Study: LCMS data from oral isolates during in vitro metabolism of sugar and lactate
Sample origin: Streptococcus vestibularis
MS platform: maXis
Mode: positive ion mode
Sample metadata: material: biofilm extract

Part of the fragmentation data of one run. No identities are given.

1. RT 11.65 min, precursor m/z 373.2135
373.212 (int. 999), 371.179 (int. 110), 360.004 (int. 128), 359.249 (int. 134), 337.298 (int. 88), 336.345 (int. 108), 328.995 (int. 114), 327.228 (int. 106), 325.880 (int. 101), 318.990 (int. 143), 317.187 (int. 119), 313.184 (int. 90), 312.209 (int. 114), 289.947 (int. 110), 246.231 (int. 82), 223.117 (int. 99), 218.956 (int. 92), 212.982 (int. 115), 197.125 (int. 84), 189.023 (int. 119), 141.964 (int. 86), 131.070 (int. 93)

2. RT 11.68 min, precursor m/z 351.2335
351.230 (int. 999), 349.274 (int. 112), 349.183 (int. 144), 331.305 (int. 83), 331.258 (int. 92), 331.211 (int. 71), 329.240 (int. 94), 327.217 (int. 73), 311.229 (int. 85), 310.215 (int. 131), 306.033 (int. 79), 305.240 (int. 79), 302.922 (int. 71), 300.250 (int. 97), 273.221 (int. 82), 262.270 (int. 118), 262.247 (int. 88), 248.127 (int. 91), 210.878 (int. 101), 201.992 (int. 85), 133.096 (int. 86), 95.087 (int. 74)

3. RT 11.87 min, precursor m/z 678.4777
676.658 (int. 122), 676.461 (int. 137), 667.701 (int. 122), 607.942 (int. 144), 598.241 (int. 129), 570.822 (int. 127), 506.347 (int. 117), 495.413 (int. 122), 474.943 (int. 304), 466.244 (int. 187), 382.845 (int. 165), 376.327 (int. 134), 367.947 (int. 129), 365.135 (int. 139), 364.933 (int. 117), 357.968 (int. 132), 265.208 (int. 129), 235.975 (int. 129), 220.937 (int. 115), 184.072 (int. 999), 154.968 (int. 117), 150.126 (int. 134)

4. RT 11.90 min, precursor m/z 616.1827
616.176 (int. 999), 614.394 (int. 130), 558.163 (int. 245), 557.164 (int. 537), 555.157 (int. 163), 498.147 (int. 130), 431.263 (int. 100), 389.187 (int. 97), 376.324 (int. 147), 339.172 (int. 103), 334.163 (int. 423), 329.242 (int. 112), 325.223 (int. 122), 305.856 (int. 113), 277.090 (int. 110), 256.069 (int. 97), 184.023 (int. 115), 178.977 (int. 91), 173.081 (int. 122), 165.968 (int. 93), 150.131 (int. 93), 137.980 (int. 97)

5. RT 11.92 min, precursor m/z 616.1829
614.180 (int. 316), 613.411 (int. 222), 611.382 (int. 242), 583.823 (int. 215), 581.426 (int. 203), 558.163 (int. 648), 557.163 (int. 999), 556.098 (int. 222), 498.146 (int. 215), 486.151 (int. 207), 473.019 (int. 215), 337.203 (int. 262), 335.171 (int. 230), 334.160 (int. 254), 319.191 (int. 258), 304.149 (int. 203), 302.860 (int. 226), 299.196 (int. 215), 232.121 (int. 242), 170.031 (int. 222), 165.123 (int. 234), 135.005 (int. 254)

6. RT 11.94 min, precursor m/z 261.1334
261.130 (int. 999), 246.228 (int. 145), 237.871 (int. 79), 232.072 (int. 105), 220.038 (int. 101), 217.199 (int. 75), 186.137 (int. 134), 184.884 (int. 83), 167.863 (int. 88), 149.130 (int. 73), 147.115 (int. 132), 107.907 (int. 119)

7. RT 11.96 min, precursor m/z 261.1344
261.131 (int. 999), 242.206 (int. 107), 222.190 (int. 82), 221.188 (int. 76), 221.147 (int. 58), 203.139 (int. 61), 194.030 (int. 61), 171.117 (int. 53), 143.078 (int. 61), 137.128 (int. 120)

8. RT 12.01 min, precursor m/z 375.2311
375.226 (int. 999), 336.356 (int. 58), 335.163 (int. 89), 331.219 (int. 60), 330.864 (int. 77), 330.241 (int. 80), 328.883 (int. 95), 327.153 (int. 65), 319.051 (int. 90), 315.884 (int. 58), 314.213 (int. 57), 313.938 (int. 70), 313.113 (int. 84), 312.121 (int. 109), 311.232 (int. 65), 285.114 (int. 75), 281.176 (int. 75), 277.043 (int. 104), 263.170 (int. 94), 180.035 (int. 89), 171.120 (int. 67), 155.013 (int. 89)

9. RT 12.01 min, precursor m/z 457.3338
455.474 (int. 551), 455.359 (int. 576), 455.189 (int. 679), 455.159 (int. 743), 449.222 (int. 628), 442.297 (int. 576), 438.297 (int. 717), 437.826 (int. 512), 435.315 (int. 512), 426.824 (int. 832), 425.337 (int. 935), 420.168 (int. 525), 413.809 (int. 666), 398.298 (int. 448), 387.215 (int. 999), 376.223 (int. 640), 371.245 (int. 423), 369.208 (int. 564), 362.208 (int. 487), 359.234 (int. 487), 268.185 (int. 692), 107.965 (int. 589)

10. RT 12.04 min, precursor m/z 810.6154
772.751 (int. 43), 736.351 (int. 39), 697.603 (int. 43), 676.726 (int. 42), 643.993 (int. 50), 625.497 (int. 37), 616.175 (int. 44), 556.215 (int. 37), 496.371 (int. 38), 457.342 (int. 38), 444.905 (int. 44), 443.215 (int. 37), 270.969 (int. 42), 264.282 (int. 39), 185.078 (int. 37), 184.109 (int. 43), 184.074 (int. 999), 146.980 (int. 38), 137.142 (int. 38), 129.120 (int. 38), 125.001 (int. 39), 108.080 (int. 48)

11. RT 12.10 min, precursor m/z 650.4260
650.419 (int. 999), 648.627 (int. 97), 648.178 (int. 107), 631.484 (int. 136), 629.270 (int. 99), 621.060 (int. 97), 590.836 (int. 105), 586.780 (int. 120), 563.835 (int. 115), 516.913 (int. 111), 385.154 (int. 118), 335.893 (int. 111), 297.182 (int. 115), 282.268 (int. 134), 270.976 (int. 105), 264.272 (int. 95), 252.257 (int. 111), 241.192 (int. 103), 198.079 (int. 103), 181.156 (int. 109), 152.056 (int. 95), 109.967 (int. 101)

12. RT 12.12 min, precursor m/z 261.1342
261.131 (int. 999), 259.284 (int. 51), 259.118 (int. 51), 247.115 (int. 60), 245.223 (int. 47), 245.183 (int. 38), 239.994 (int. 37), 226.248 (int. 43), 224.140 (int. 63), 222.181 (int. 50), 203.144 (int. 105), 200.921 (int. 44), 160.989 (int. 48), 158.927 (int. 64), 145.896 (int. 52)

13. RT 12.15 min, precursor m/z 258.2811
258.283 (int. 999), 256.208 (int. 428), 246.118 (int. 392), 245.083 (int. 384), 231.954 (int. 437), 221.887 (int. 410), 218.165 (int. 518), 215.869 (int. 392), 213.961 (int. 428), 194.991 (int. 285), 176.144 (int. 384), 147.117 (int. 660), 114.980 (int. 455)

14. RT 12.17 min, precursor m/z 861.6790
859.615 (int. 92), 856.460 (int. 107), 815.704 (int. 92), 764.404 (int. 113), 747.779 (int. 88), 729.133 (int. 84), 678.575 (int. 102), 604.517 (int. 88), 601.541 (int. 109), 505.667 (int. 96), 486.278 (int. 119), 479.334 (int. 134), 392.887 (int. 104), 376.308 (int. 86), 351.972 (int. 94), 315.007 (int. 130), 274.064 (int. 144), 264.269 (int. 92), 260.934 (int. 100), 226.962 (int. 90), 184.074 (int. 999), 146.985 (int. 113)

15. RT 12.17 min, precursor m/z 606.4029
606.395 (int. 999), 604.444 (int. 77), 603.475 (int. 83), 603.419 (int. 84), 603.388 (int. 90), 589.482 (int. 86), 584.372 (int. 95), 565.457 (int. 81), 497.826 (int. 92), 422.346 (int. 99), 359.046 (int. 113), 327.214 (int. 84), 325.205 (int. 79), 320.210 (int. 75), 314.287 (int. 79), 298.855 (int. 92), 288.914 (int. 110), 285.114 (int. 119), 274.911 (int. 72), 263.154 (int. 95), 200.951 (int. 128), 155.112 (int. 117)

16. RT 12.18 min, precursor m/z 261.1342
261.131 (int. 999), 259.217 (int. 93), 259.195 (int. 81), 259.092 (int. 67), 258.279 (int. 117), 230.967 (int. 69), 219.110 (int. 93), 203.854 (int. 90), 203.136 (int. 74), 194.935 (int. 105), 175.150 (int. 102), 167.863 (int. 83), 145.022 (int. 97), 136.972 (int. 90)

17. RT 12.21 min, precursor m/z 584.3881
584.382 (int. 999), 582.295 (int. 91), 581.902 (int. 95), 581.302 (int. 77), 565.386 (int. 89), 564.298 (int. 79), 543.318 (int. 85), 521.334 (int. 91), 492.861 (int. 77), 472.799 (int. 87), 449.226 (int. 105), 415.908 (int. 91), 403.893 (int. 116), 382.888 (int. 77), 382.834 (int. 77), 369.353 (int. 93), 367.966 (int. 95), 294.926 (int. 79), 290.981 (int. 91), 269.248 (int. 113), 226.893 (int. 111), 151.149 (int. 109)

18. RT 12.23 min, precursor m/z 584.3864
584.381 (int. 999), 582.622 (int. 69), 582.575 (int. 85), 582.478 (int. 89), 567.380 (int. 67), 541.315 (int. 73), 536.718 (int. 84), 534.222 (int. 67), 525.714 (int. 76), 519.255 (int. 76), 501.768 (int. 102), 467.418 (int. 80), 455.996 (int. 94), 413.032 (int. 74), 407.192 (int. 65), 399.112 (int. 80), 323.871 (int. 91), 285.955 (int. 71), 233.953 (int. 65), 227.961 (int. 89), 189.111 (int. 76), 184.074 (int. 98)

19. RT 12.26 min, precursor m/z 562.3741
562.369 (int. 999), 560.777 (int. 81), 559.859 (int. 83), 559.442 (int. 73), 559.214 (int. 78), 551.265 (int. 100), 520.307 (int. 72), 519.768 (int. 94), 513.733 (int. 73), 487.209 (int. 87), 472.916 (int. 72), 447.410 (int. 108), 423.377 (int. 81), 421.344 (int. 70), 381.258 (int. 87), 376.308 (int. 75), 369.359 (int. 89), 361.845 (int. 89), 337.884 (int. 76), 283.259 (int. 91), 271.894 (int. 84), 176.993 (int. 110)

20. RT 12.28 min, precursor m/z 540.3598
540.356 (int. 999), 538.589 (int. 135), 538.555 (int. 100), 537.318 (int. 127), 525.094 (int. 125), 509.847 (int. 113), 507.307 (int. 130), 506.129 (int. 93), 500.979 (int. 169), 483.473 (int. 108), 479.316 (int. 142), 478.306 (int. 130), 413.384 (int. 105), 408.245 (int. 120), 399.828 (int. 105), 398.377 (int. 93), 395.178 (int. 132), 292.892 (int. 127), 282.272 (int. 120), 243.155 (int. 157), 226.932 (int. 91), 135.006 (int. 132)

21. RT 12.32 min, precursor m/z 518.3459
518.342 (int. 999), 516.831 (int. 102), 516.394 (int. 228), 515.386 (int. 325), 515.339 (int. 102), 487.310 (int. 89), 478.275 (int. 81), 476.801 (int. 104), 420.250 (int. 100), 364.911 (int. 99), 362.273 (int. 102), 350.917 (int. 87), 329.213 (int. 89), 294.939 (int. 85), 270.982 (int. 100), 210.185 (int. 91), 186.882 (int. 87), 184.890 (int. 81), 181.059 (int. 106), 173.083 (int. 118), 158.962 (int. 85), 133.085 (int. 91)

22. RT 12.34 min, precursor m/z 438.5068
438.504 (int. 999), 436.690 (int. 78), 436.314 (int. 105), 436.258 (int. 96), 415.198 (int. 126), 396.255 (int. 123), 379.802 (int. 215), 366.299 (int. 129), 349.226 (int. 111), 341.235 (int. 159), 339.150 (int. 78), 333.181 (int. 132), 316.946 (int. 155), 315.004 (int. 105), 309.875 (int. 120), 294.103 (int. 138), 184.887 (int. 123), 173.130 (int. 159), 163.147 (int. 206), 145.022 (int. 150), 135.002 (int. 102), 112.957 (int. 185)

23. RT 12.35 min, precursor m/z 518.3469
516.406 (int. 999), 516.330 (int. 405), 515.877 (int. 422), 515.358 (int. 844), 480.253 (int. 422), 477.328 (int. 603), 465.806 (int. 568), 452.840 (int. 473), 431.164 (int. 379), 412.061 (int. 422), 381.962 (int. 422), 364.956 (int. 362), 362.197 (int. 413), 355.881 (int. 543), 289.097 (int. 431), 270.979 (int. 413), 270.327 (int. 603), 269.242 (int. 508), 252.877 (int. 370), 226.950 (int. 387), 189.021 (int. 586), 135.003 (int. 500)

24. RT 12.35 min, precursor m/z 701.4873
701.484 (int. 999), 698.418 (int. 96), 690.128 (int. 121), 673.019 (int. 112), 659.274 (int. 92), 644.013 (int. 144), 588.912 (int. 121), 564.547 (int. 238), 563.536 (int. 146), 561.517 (int. 87), 460.286 (int. 87), 396.857 (int. 101), 335.893 (int. 130), 325.266 (int. 105), 311.299 (int. 97), 311.113 (int. 124), 308.870 (int. 81), 282.218 (int. 106), 228.927 (int. 96), 226.947 (int. 139), 184.072 (int. 227), 155.179 (int. 124)

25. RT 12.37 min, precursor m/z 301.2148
299.155 (int. 528), 277.262 (int. 298), 276.261 (int. 999), 275.162 (int. 413), 260.263 (int. 461), 259.284 (int. 375), 259.246 (int. 519), 258.247 (int. 788), 257.253 (int. 317), 240.239 (int. 596), 239.239 (int. 942), 225.142 (int. 442), 221.224 (int. 596), 142.165 (int. 471), 101.058 (int. 490), 96.089 (int. 644), 95.085 (int. 480)

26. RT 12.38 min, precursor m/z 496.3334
496.330 (int. 714), 494.563 (int. 999), 494.289 (int. 80), 493.327 (int. 78), 466.261 (int. 102), 463.686 (int. 102), 456.136 (int. 112), 453.123 (int. 98), 437.193 (int. 68), 427.161 (int. 84), 384.268 (int. 136), 380.341 (int. 116), 365.298 (int. 98), 363.247 (int. 100), 307.885 (int. 124), 284.127 (int. 76), 251.126 (int. 88), 240.957 (int. 74), 226.947 (int. 104), 217.102 (int. 108), 205.126 (int. 132), 184.890 (int. 74)

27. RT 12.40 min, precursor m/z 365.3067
365.302 (int. 999), 363.293 (int. 110), 363.243 (int. 67), 345.295 (int. 62), 342.151 (int. 56), 340.240 (int. 63), 327.232 (int. 66), 326.347 (int. 49), 324.197 (int. 66), 321.144 (int. 63), 309.199 (int. 52), 305.243 (int. 50), 283.078 (int. 55), 280.212 (int. 65), 243.102 (int. 54), 238.025 (int. 55), 226.953 (int. 41), 201.853 (int. 75), 200.853 (int. 70), 193.036 (int. 77), 184.076 (int. 45), 151.147 (int. 62)

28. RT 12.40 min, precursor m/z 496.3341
496.330 (int. 167), 494.562 (int. 999), 494.355 (int. 45), 493.409 (int. 46), 493.334 (int. 48), 478.341 (int. 76), 478.254 (int. 42), 457.323 (int. 50), 455.193 (int. 39), 454.289 (int. 48), 453.128 (int. 54), 449.175 (int. 53), 433.336 (int. 70), 431.813 (int. 47), 409.118 (int. 68), 362.938 (int. 59), 287.961 (int. 45), 270.979 (int. 71), 252.915 (int. 65), 217.105 (int. 50), 152.012 (int. 82), 134.981 (int. 75)

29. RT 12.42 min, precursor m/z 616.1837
614.438 (int. 500), 614.354 (int. 292), 614.176 (int. 575), 613.507 (int. 425), 613.426 (int. 999), 598.377 (int. 221), 560.160 (int. 283), 558.166 (int. 455), 557.160 (int. 765), 540.019 (int. 248), 498.212 (int. 217), 498.139 (int. 212), 483.863 (int. 243), 444.724 (int. 199), 376.331 (int. 270), 298.178 (int. 199), 240.108 (int. 336), 215.122 (int. 243), 207.955 (int. 265), 184.895 (int. 256), 135.004 (int. 217), 130.990 (int. 256)

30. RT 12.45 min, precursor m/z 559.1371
559.133 (int. 999), 557.408 (int. 142), 557.328 (int. 94), 557.290 (int. 113), 539.812 (int. 90), 538.522 (int. 125), 517.221 (int. 84), 493.325 (int. 55), 431.189 (int. 94), 414.307 (int. 119), 408.840 (int. 62), 385.345 (int. 68), 338.173 (int. 117), 328.840 (int. 90), 309.063 (int. 98), 301.213 (int. 98), 270.982 (int. 92), 265.902 (int. 76), 226.944 (int. 84), 203.059 (int. 109), 174.090 (int. 100), 173.083 (int. 211)
